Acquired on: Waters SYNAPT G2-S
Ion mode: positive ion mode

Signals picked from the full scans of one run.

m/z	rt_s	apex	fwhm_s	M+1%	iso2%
718.450	586	1.8e4	69	63	-
797.494	586	1.8e4	60	-	-
792.506	586	1.7e4	65	-	-
733.468	586	1.7e4	44	-	-
829.520	586	1.5e4	39	-	-
839.539	586	1.3e4	55	-	-
693.435	586	1.1e4	64	-	-
804.005	586	1.0e4	30	-	-
663.408	586	8.9e3	69	-	-
724.051	586	8.8e3	39	-	-
719.274	586	8.0e3	68	-	-
782.566	591	2.9e4	26	48	-
743.470	591	2.0e4	43	-	-
782.492	591	1.9e4	65	-	-
804.546	591	1.9e4	14	51	-
734.470	591	1.9e4	53	-	-
785.490	591	1.7e4	64	-	-
735.459	591	1.7e4	34	69	-
714.456	591	1.6e4	69	-	-
820.518	591	1.6e4	48	-	-
715.450	591	1.5e4	51	50	-
828.534	591	1.2e4	34	-	-
807.504	591	1.2e4	57	67	-
827.519	591	1.1e4	37	-	-
818.521	591	1.1e4	42	-	-
832.517	591	1.1e4	51	-	-
689.422	591	9.7e3	69	-	-
837.533	591	8.2e3	57	-	-
725.958	591	8.1e3	65	-	-
706.636	591	7.7e3	30	-	-
774.656	591	6.6e3	30	-	-
756.667	591	6.1e3	17	-	-
844.526	595	1.6e4	55	-	-
705.445	595	1.5e4	65	-	-
756.477	595	1.5e4	60	65	-
822.517	595	1.5e4	51	65	-
765.076	595	9.5e3	25	-	-
703.447	595	8.6e3	56	-	-
726.469	595	8.1e3	21	-	-
712.433	595	8.0e3	25	-	-
712.111	595	7.7e3	33	-	-
707.952	595	7.5e3	30	-	-
697.637	595	7.3e3	25	-	-
747.466	600	1.4e4	69	-	-
784.490	600	1.3e4	81	-	-
699.445	600	1.2e4	81	-	-
712.456	600	1.0e4	86	-	-
644.403	600	9.0e3	60	-	-
785.293	600	8.9e3	43	-	-
749.671	600	8.5e3	34	-	-
747.269	600	8.2e3	59	-	-
664.919	600	7.9e3	38	-	-
709.449	604	1.6e4	30	-	-
700.446	604	1.4e4	25	-	-
775.498	604	1.3e4	63	-	-
689.441	604	1.1e4	22	-	-
670.420	604	9.4e3	42	-	-
762.495	604	9.2e3	68	-	-
806.519	604	9.0e3	50	-	-
707.264	604	8.4e3	26	-	-
738.658	604	7.4e3	21	-	-
724.278	604	7.3e3	21	-	-
776.883	604	7.3e3	38	-	-
767.681	604	7.2e3	17	-	-
681.931	604	6.7e3	21	-	-
736.876	604	5.5e3	25	-	-
690.437	609	1.2e4	69	-	-
755.468	609	9.2e3	50	-	-
728.864	609	7.7e3	38	-	-
699.768	609	7.4e3	42	-	-
729.858	609	7.2e3	21	-	-
703.431	609	6.6e3	54	-	-
720.654	609	6.3e3	17	-	-
693.936	609	6.2e3	25	-	-
762.982	609	6.1e3	50	-	-
653.404	612	1.1e4	51	-	-
739.480	612	9.1e3	59	-	-
799.499	612	8.3e3	30	-	-
719.443	612	8.3e3	26	-	-
741.967	612	7.2e3	21	110	-
714.961	612	6.5e3	16	-	-
720.059	612	6.3e3	16	-	-
741.263	612	5.9e3	16	-	-
732.656	612	5.4e3	54	-	-
710.449	616	1.0e4	30	-	-
756.485	616	9.1e3	45	-	-
743.667	616	6.5e3	29	-	-
711.053	616	6.3e3	16	-	-
795.906	616	6.2e3	37	-	-
722.862	616	5.4e3	21	-	-
781.994	616	5.4e3	17	-	-
761.497	616	5.2e3	26	-	-
813.508	616	5.1e3	37	-	-
669.424	616	5.1e3	46	-	-
808.709	616	4.7e3	46	-	-
726.459	621	1.2e4	55	-	-
771.496	621	8.1e3	50	-	-
757.488	621	8.1e3	50	-	-
808.504	621	8.0e3	55	-	-
761.877	621	6.5e3	33	-	-
